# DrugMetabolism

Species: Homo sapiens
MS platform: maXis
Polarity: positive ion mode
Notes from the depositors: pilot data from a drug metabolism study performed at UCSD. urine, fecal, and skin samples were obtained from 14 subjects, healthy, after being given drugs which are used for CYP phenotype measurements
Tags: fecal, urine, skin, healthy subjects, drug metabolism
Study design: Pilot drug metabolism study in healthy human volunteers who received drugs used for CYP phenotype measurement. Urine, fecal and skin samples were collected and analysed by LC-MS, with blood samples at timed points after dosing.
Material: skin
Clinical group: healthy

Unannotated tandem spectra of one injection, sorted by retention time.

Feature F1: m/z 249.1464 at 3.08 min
249.144=1000,239.113=43,234.090=47,233.068=29,230.123=93,229.107=31,226.967=40,219.131=31,216.105=50,215.028=47,207.136=40,201.165=33,201.108=33,200.106=41,198.013=43,192.046=55,191.015=45,186.090=36,162.053=31,157.100=38,155.103=41,141.092=47

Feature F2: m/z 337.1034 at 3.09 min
337.105=1000,335.186=102,335.145=24,334.964=7,326.161=7,321.110=6,318.243=7,318.209=9,303.152=9,292.124=6,290.179=7,268.102=7,249.045=7,222.106=7,193.122=8,188.149=7,185.090=7,177.058=9,151.110=7,151.079=11,101.066=6,83.043=6

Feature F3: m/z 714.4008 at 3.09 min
714.397=1000,683.563=87,660.906=85,648.130=112,593.793=95,565.603=110,538.587=85,513.962=85,513.568=76,481.203=78,441.277=100,439.073=76,407.205=93,356.225=83,339.124=108,334.207=76,316.095=72,211.128=104,210.118=74,151.072=129,89.061=100,81.068=72

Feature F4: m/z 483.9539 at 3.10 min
482.252=536,481.923=1000,481.273=512,481.242=504,481.190=528,449.244=336,381.145=360,359.104=296,340.084=280,337.199=552,313.089=328,279.164=400,277.137=328,261.107=432,248.122=344,179.002=280,170.982=264,166.087=408,144.074=440,133.085=520,102.064=320,89.054=736

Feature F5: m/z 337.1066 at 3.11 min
337.105=1000,335.242=6,335.190=33,335.145=20,335.099=8,301.147=5,293.895=5,290.145=6,273.150=6,260.097=7,259.100=5,250.082=11,219.059=6,215.021=8,212.076=8,212.004=6,209.125=8,180.071=5,177.097=9,173.094=6,95.081=5

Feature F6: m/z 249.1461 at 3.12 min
249.145=1000,247.126=35,247.066=27,239.090=24,231.086=41,219.107=40,216.021=30,207.096=22,195.016=30,194.084=41,188.058=43,173.129=33,154.960=37,146.076=35,139.109=25,128.959=21,123.037=22,107.045=37

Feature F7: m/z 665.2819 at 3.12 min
662.837=136,571.425=159,494.274=156,483.674=183,457.191=169,352.233=180,351.218=315,351.186=153,349.199=149,349.160=810,337.098=268,335.136=278,331.155=671,331.127=237,325.135=156,300.180=136,287.131=268,285.117=200,225.144=207,146.089=183,145.083=1000,91.051=129

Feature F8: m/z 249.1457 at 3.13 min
249.146=1000,245.976=28,235.850=43,229.897=24,227.106=45,219.150=23,202.077=24,186.991=28,183.069=31,177.002=53,158.104=21,155.049=25,149.008=20,148.120=49,146.103=24,145.068=26,143.998=31,127.069=34,97.096=28

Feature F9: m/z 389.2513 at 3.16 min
389.249=1000,387.230=28,387.137=41,373.211=32,333.170=53,311.230=38,311.190=32,299.093=41,291.058=31,288.117=28,282.087=28,276.159=29,235.095=44,230.074=28,223.057=27,209.107=33,202.108=54,183.140=29,175.038=36,169.118=31,149.054=30,120.082=26

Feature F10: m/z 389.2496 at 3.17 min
389.252=1000,387.184=46,387.150=36,369.260=20,369.138=42,365.032=23,363.677=21,353.185=24,333.174=20,325.122=22,311.186=20,305.073=23,295.178=20,294.929=21,284.054=24,282.086=22,272.050=45,271.094=24,249.109=20,242.120=22,235.082=25,121.105=32

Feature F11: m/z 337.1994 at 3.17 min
337.200=1000,335.221=50,335.181=320,335.139=80,321.145=32,308.118=28,303.191=29,292.186=27,282.102=30,271.837=35,267.045=27,235.101=34,231.075=26,179.062=26,178.999=25,161.128=29,153.081=26,145.052=44,143.047=30,139.084=38,125.057=30,123.034=27

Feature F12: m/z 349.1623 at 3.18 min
349.163=1000,347.185=53,347.146=41,333.207=17,329.236=19,315.149=15,311.259=18,307.121=17,291.153=26,289.082=19,268.167=27,257.196=15,235.129=16,235.090=26,235.061=15,227.130=16,207.094=34,181.083=16,163.075=20,145.087=15,143.067=17,76.036=15

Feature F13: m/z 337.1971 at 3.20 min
337.197=1000,335.184=322,335.124=46,309.006=33,299.156=33,230.112=43,199.093=32,168.100=38,149.098=51,122.100=31

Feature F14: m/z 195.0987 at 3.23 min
195.098=1000,193.076=52,177.124=88,165.983=62,155.963=43,145.049=65,135.038=90,133.097=68

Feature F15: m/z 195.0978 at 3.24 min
195.098=1000,177.094=56,167.071=40,167.042=59,133.049=47,125.960=56,109.065=68,105.031=122,101.058=45,89.055=40

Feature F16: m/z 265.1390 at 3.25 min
265.143=1000,248.167=209,248.127=81,243.087=104,243.034=77,241.091=195,240.966=77,235.080=84,225.128=101,215.019=101,207.134=81,207.098=94,185.078=81,177.088=77,172.991=118,162.068=98,156.996=84,142.997=77,137.093=84,109.095=74,95.080=91,81.067=74

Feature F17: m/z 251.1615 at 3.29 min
251.162=1000,235.168=69,234.156=93,233.149=37,232.104=45,228.025=54,220.052=37,215.022=39,205.164=69,195.085=41,189.126=56,187.136=67,181.088=45,154.051=78,150.932=45,150.054=39,143.069=52,131.081=45,119.084=43,112.982=52,93.065=39

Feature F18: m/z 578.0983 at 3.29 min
576.341=79,575.308=86,514.937=84,369.207=84,366.135=190,365.191=93,365.137=1000,365.084=88,351.141=139,341.707=82,338.099=99,337.108=856,307.189=135,265.138=119,262.112=135,261.107=84,177.110=104,155.096=126,133.082=95,125.095=119,124.076=108,87.039=104

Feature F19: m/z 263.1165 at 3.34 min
263.117=252,261.109=1000,241.105=21,234.091=23

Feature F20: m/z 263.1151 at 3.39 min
263.115=238,261.110=1000,163.070=25

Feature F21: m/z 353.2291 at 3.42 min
353.230=1000,351.213=360,333.202=63,333.070=30,319.186=101,314.060=33,305.221=32,283.071=39,279.169=49,253.012=38,243.122=29,239.098=45,239.073=29,238.162=33,230.086=28,215.022=32,210.120=33,197.101=34,195.109=33,157.097=33,121.095=38,105.026=54

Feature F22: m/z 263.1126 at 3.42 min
263.115=281,261.109=1000,253.020=21,105.030=24

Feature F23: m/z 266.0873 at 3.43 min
266.088=101,254.016=319,253.014=1000,251.026=124,251.002=114,235.001=275,233.009=104,212.981=107,209.026=258,201.985=174,200.984=325,198.989=148,194.970=121,184.956=94,182.974=171,163.076=500,137.101=114,136.903=97,130.973=104,124.983=94,119.086=107,105.027=433

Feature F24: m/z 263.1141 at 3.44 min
263.116=260,261.109=1000,139.072=30

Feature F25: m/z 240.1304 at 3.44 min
164.076=89,163.073=1000,123.040=24,117.087=127,105.029=196

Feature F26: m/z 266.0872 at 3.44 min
259.157=120,254.024=218,253.015=1000,252.001=133,251.012=280,247.058=133,217.098=169,212.986=147,210.985=151,207.031=240,200.981=133,196.951=129,194.978=142,183.967=120,182.972=262,179.102=111,163.073=391,161.019=111,146.969=133,106.029=111,105.026=529,99.074=133

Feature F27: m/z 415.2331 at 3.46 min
415.236=1000,413.260=78,413.168=78,397.230=119,303.141=94,298.676=98,298.099=89,296.095=318,295.080=81,235.141=130,227.126=190,193.083=119,189.110=354,175.112=280,171.097=224,153.087=89,149.056=351,131.082=87,125.092=143,97.097=85,93.094=76,89.055=92

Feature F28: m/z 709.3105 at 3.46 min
689.350=117,544.241=123,529.650=108,475.186=143,473.185=117,472.193=307,471.243=99,471.192=1000,469.224=105,469.181=96,450.699=91,400.134=99,385.179=111,369.103=94,365.134=319,339.192=155,334.142=91,315.091=99,262.111=91,231.150=88,223.073=102,166.978=94

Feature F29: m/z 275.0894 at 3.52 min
275.088=1000,267.075=51,264.141=51,259.211=53,256.053=44,254.118=80,243.094=35,221.155=33,215.038=71,208.069=46,205.083=49,192.874=44,172.086=46,171.041=29,166.165=62,161.135=40,157.079=35,154.998=55,152.073=38,145.012=44,108.052=78,105.034=46

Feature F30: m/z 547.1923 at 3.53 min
547.199=85,545.341=112,545.296=74,545.253=45,544.329=51,458.154=43,423.262=45,359.182=46,338.109=253,337.105=1000,313.129=48,305.253=50,295.086=46,293.175=46,267.149=48,233.076=252,233.052=42,199.111=39,167.111=42,151.073=67,149.091=41,112.012=39

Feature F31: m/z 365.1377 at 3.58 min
365.135=1000,363.211=44,363.171=36,305.124=20,292.122=13,286.103=13,279.079=17,265.140=20,263.171=14,260.174=16,251.169=14,246.230=23,233.270=16,223.128=24,217.016=15,212.126=13,209.149=14,193.047=18,183.099=23,176.067=18,175.068=17,138.038=17

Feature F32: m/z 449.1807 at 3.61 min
449.179=1000,447.281=42,447.240=198,429.214=29,428.165=39,411.237=31,401.153=34,375.215=32,373.720=32,352.207=38,351.229=28,307.149=79,293.694=32,283.174=29,271.204=47,259.153=51,249.158=46,249.136=29,165.086=38,133.059=58,117.089=29,97.094=31

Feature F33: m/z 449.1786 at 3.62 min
449.177=1000,447.276=67,447.238=88,430.250=24,429.246=46,345.162=31,334.091=31,333.095=38,313.095=27,293.189=20,271.209=25,269.101=27,259.159=34,246.144=18,245.137=24,241.114=22,233.076=49,227.115=22,193.121=33,189.112=20,133.060=116,127.070=19

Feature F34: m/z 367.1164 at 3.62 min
367.119=98,365.214=45,365.134=1000,359.190=38,349.242=24,325.655=25,305.137=29,294.139=26,293.214=38,276.108=28,265.083=28,255.091=58,232.117=32,228.131=28,217.110=25,203.106=25,196.114=27,180.986=26,158.080=23,154.091=23,123.114=24,101.056=32

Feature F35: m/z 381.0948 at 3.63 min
381.092=1000,379.235=72,379.205=108,309.085=60,307.202=41,305.023=45,297.063=50,286.214=41,285.064=81,277.146=53,261.128=43,258.080=50,250.157=50,249.110=58,240.082=43,233.076=400,226.080=62,189.092=43,175.150=50,163.075=41,159.112=41,133.102=41

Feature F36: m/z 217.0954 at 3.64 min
217.099=1000,213.991=51,213.018=37,204.051=39,202.101=55,197.083=41,195.018=43,192.059=47,184.085=96,183.018=35,179.010=57,175.088=65,174.956=57,171.042=65,162.134=35,160.991=41,106.122=47,105.032=131

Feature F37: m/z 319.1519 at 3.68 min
319.152=1000,317.203=20,317.158=48,315.089=21,307.011=35,296.140=22,286.071=27,267.054=34,259.146=23,258.154=22,257.188=34,257.148=22,205.119=21,199.205=20,197.109=35,188.080=21,164.071=28,155.123=48,145.019=19,143.082=22,97.063=20,95.080=19

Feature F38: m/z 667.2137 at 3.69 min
665.370=21,665.303=26,354.104=214,353.230=24,353.099=1000,351.210=21,338.109=126,337.105=558,321.200=20

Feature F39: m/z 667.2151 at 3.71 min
665.460=60,665.364=68,665.318=32,609.259=39,579.337=32,472.189=50,355.127=32,354.150=31,354.102=203,353.100=1000,351.180=50,350.236=42,339.115=33,338.188=30,338.109=116,337.105=510,335.223=67,335.087=31,299.849=30,195.108=36,175.102=32,115.067=34

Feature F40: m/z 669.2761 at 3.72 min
669.271=1000,667.329=136,665.441=34,610.251=101,609.248=161,583.022=35,549.230=103,490.222=30,404.230=34,369.163=28,365.139=70,354.108=30,353.236=53,353.099=200,347.186=45,337.102=88,287.159=32,286.173=27,229.157=34,227.145=43,177.086=30,133.100=28

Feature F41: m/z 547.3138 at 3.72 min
545.343=169,545.268=50,529.297=139,512.299=62,373.221=92,369.235=61,359.194=54,355.210=65,341.192=83,339.115=67,338.107=179,337.106=1000,335.150=52,333.160=49,306.207=46,287.164=49,282.088=44,267.173=46,249.140=51,243.158=51,213.110=82,179.102=48

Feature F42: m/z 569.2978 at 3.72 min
569.298=1000,567.372=302,567.306=335,567.235=110,566.374=305,566.305=99,566.239=110,499.254=99,381.198=137,339.106=102,304.082=99,302.985=137,286.153=140,283.181=88,261.149=91,251.124=148,207.095=137,189.073=91,167.068=91,149.056=146,141.125=88,125.096=184

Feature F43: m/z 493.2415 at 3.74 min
493.242=1000,491.298=378,491.219=116,490.345=78,490.267=78,473.352=78,457.290=67,428.374=65,377.679=67,370.352=72,355.102=72,273.135=72,273.052=65,251.119=92,249.110=76,235.138=94,231.180=67,231.138=74,167.092=72,143.105=76,127.100=76,117.063=65

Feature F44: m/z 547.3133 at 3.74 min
547.306=136,545.333=164,545.249=78,544.336=50,529.299=58,522.181=50,461.721=49,433.253=49,387.211=68,377.156=51,339.115=49,338.111=150,337.106=1000,310.205=47,291.066=49,280.013=46,279.122=51,245.137=83,227.132=82,203.112=53,189.109=51,163.076=76

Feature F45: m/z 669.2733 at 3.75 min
669.274=1000,667.360=26,611.262=24,610.246=52,609.249=224,550.243=22,549.228=76,489.211=44,429.188=30,369.164=20,354.105=133,353.099=518,351.229=18,340.124=22,339.109=36,338.111=121,337.199=41,337.106=575,335.223=21,287.167=34,227.143=65,169.100=33

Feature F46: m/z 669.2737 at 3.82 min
669.271=1000,667.423=33,667.363=75,667.337=69,665.440=36,610.268=111,609.251=380,552.248=35,550.229=51,549.229=157,516.272=44,489.220=51,418.137=32,365.135=54,353.231=40,353.169=38,348.184=32,337.107=98,327.079=38,325.119=45,253.163=67,169.098=46

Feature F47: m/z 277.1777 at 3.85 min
277.179=1000,275.203=20,261.228=42,258.130=22,243.208=25,232.128=27,204.181=31,204.048=30,201.059=20,200.046=32,183.100=22,180.098=23,179.141=30,175.119=31,151.113=23,138.100=31,135.112=25,127.105=35,113.096=24,111.112=48,107.078=40,91.051=22

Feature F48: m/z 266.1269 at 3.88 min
260.976=592,252.092=531,251.095=531,249.186=1000,246.081=592,232.999=735,212.148=510,210.062=510,209.060=877,201.040=490,191.103=551,183.027=551,182.034=877,176.072=469,163.073=755,155.057=531,145.115=490,145.047=490,127.109=469,125.092=510,123.118=531,107.079=694

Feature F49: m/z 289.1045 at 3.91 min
289.104=1000,287.149=57,282.135=99,281.172=60,277.139=91,273.172=68,269.131=102,266.998=131,253.029=102,225.130=60,223.097=68,202.065=80,200.080=88,191.102=80,183.075=57,179.069=71,163.071=57,161.057=85,154.063=62,151.026=54,145.098=82,125.053=54

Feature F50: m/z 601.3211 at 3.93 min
599.437=88,599.319=470,598.329=1000,597.319=157,585.321=80,584.311=108,583.307=308,565.023=86,413.220=200,408.130=78,407.065=110,397.219=84,384.212=116,366.143=216,365.191=88,365.137=446,337.106=203,319.224=108,261.108=112,227.126=196,183.062=75,117.086=265

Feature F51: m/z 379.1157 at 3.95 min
379.116=1000,377.237=52,368.186=23,365.692=23,363.213=31,360.286=38,353.066=23,341.178=23,314.992=29,303.023=23,299.215=26,263.169=34,251.080=23,249.033=23,247.131=40,229.101=29,197.012=29,183.082=24,178.987=23,149.056=23,135.079=27,106.043=22

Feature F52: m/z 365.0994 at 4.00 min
365.102=1000,363.180=23,320.051=15,302.210=15,290.145=16,273.109=17,264.097=18,264.058=17,243.093=22,241.143=30,221.081=15,213.096=17,211.096=17,210.187=16,205.102=29,195.091=16,180.986=40,151.093=16,150.061=14,127.109=17,125.055=17,115.070=16

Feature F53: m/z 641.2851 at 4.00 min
641.284=1000,639.395=86,639.341=168,638.371=84,638.298=86,625.344=79,585.319=82,522.369=79,503.183=109,471.190=184,469.192=79,453.185=419,397.224=109,381.125=129,337.105=206,317.142=75,281.225=86,263.078=116,251.121=84,227.126=215,211.091=82,187.151=73

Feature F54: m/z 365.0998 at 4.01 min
365.100=1000,363.207=53,348.153=17,347.256=21,345.223=23,325.106=17,321.737=15,311.119=16,277.090=19,274.095=15,255.062=54,237.050=52,211.093=28,198.998=17,187.147=25,183.103=30,180.987=249,162.977=28,153.092=16,153.000=20,123.035=16,105.027=19

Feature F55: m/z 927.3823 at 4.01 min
927.382=1000,925.366=13,869.355=32,868.364=73,867.363=154,809.359=17,808.335=17,807.328=58,748.324=10,747.329=21,710.456=10,688.303=10,687.298=28,627.280=22,567.259=21,449.135=11,425.229=20,366.209=17,365.223=19,221.129=14,165.073=9,145.108=10

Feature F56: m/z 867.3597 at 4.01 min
867.360=1000,864.518=30,832.667=22,808.347=29,807.337=133,782.438=22,747.327=26,687.310=22,557.325=27,545.204=22,519.326=25,489.052=23,465.723=25,449.257=22,448.220=23,437.197=28,399.164=25,351.204=23,252.196=22,247.139=26,131.079=29,129.066=26

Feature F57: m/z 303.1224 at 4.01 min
301.164=1000,285.021=564,284.033=794,278.921=461,268.264=410,261.020=564,255.090=615,241.144=436,240.226=436,238.996=641,229.076=692,215.059=589,209.131=615,201.051=589,194.109=666,177.124=718,165.074=820,159.040=538,151.044=538,105.029=744,95.046=666,79.049=436

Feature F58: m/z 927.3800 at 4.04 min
927.382=1000,925.350=7,924.515=8,869.370=19,868.364=40,867.364=119,867.238=8,831.817=7,808.344=14,807.341=32,748.310=7,747.313=7,687.290=11,670.577=6,666.323=8,628.279=6,627.279=9,598.219=6,507.234=9,437.188=31,365.202=16,305.190=14

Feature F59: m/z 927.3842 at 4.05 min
927.381=1000,869.399=10,869.355=10,868.366=50,867.368=129,808.350=17,807.334=45,748.335=12,747.314=11,688.313=12,687.298=18,627.303=8,567.265=11,511.274=9,507.224=9,369.172=9,367.163=8,366.215=12,365.210=11,305.187=13,178.077=9,169.102=8

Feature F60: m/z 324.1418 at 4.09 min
324.146=282,322.210=311,305.158=297,294.125=158,281.121=148,277.141=254,277.089=158,259.252=172,227.823=172,227.104=172,217.120=244,188.084=273,185.092=507,178.987=153,178.089=211,176.078=1000,171.077=144,169.095=215,155.028=220,133.059=239,123.114=172,105.030=196

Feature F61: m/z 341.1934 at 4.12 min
341.193=1000,339.252=60,339.180=69,339.115=122,325.209=46,323.241=31,291.209=42,286.126=33,285.133=63,283.149=34,269.128=54,191.137=31,184.984=31,173.083=33,164.078=31,163.073=291,151.111=48,149.125=37,133.062=33,105.027=151,93.061=41,91.048=45

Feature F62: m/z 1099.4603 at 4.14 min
1099.455=1000,1096.297=22,1095.568=23,1041.520=24,1041.141=25,1040.436=62,1039.429=94,979.415=34,966.951=27,956.276=38,912.714=25,831.404=23,777.463=39,683.371=31,680.302=35,668.736=24,622.061=27,590.138=22,471.080=21,429.266=24,395.893=24,219.115=20

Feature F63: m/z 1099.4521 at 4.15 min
1099.454=1000,1048.057=12,1041.456=16,1040.440=22,1039.438=71,981.416=10,979.410=36,919.395=37,860.373=15,859.379=13,799.347=23,739.323=11,679.312=20,638.724=10,620.308=10,619.278=11,597.307=12,477.270=14,472.080=11,299.183=12,293.209=11,254.167=10
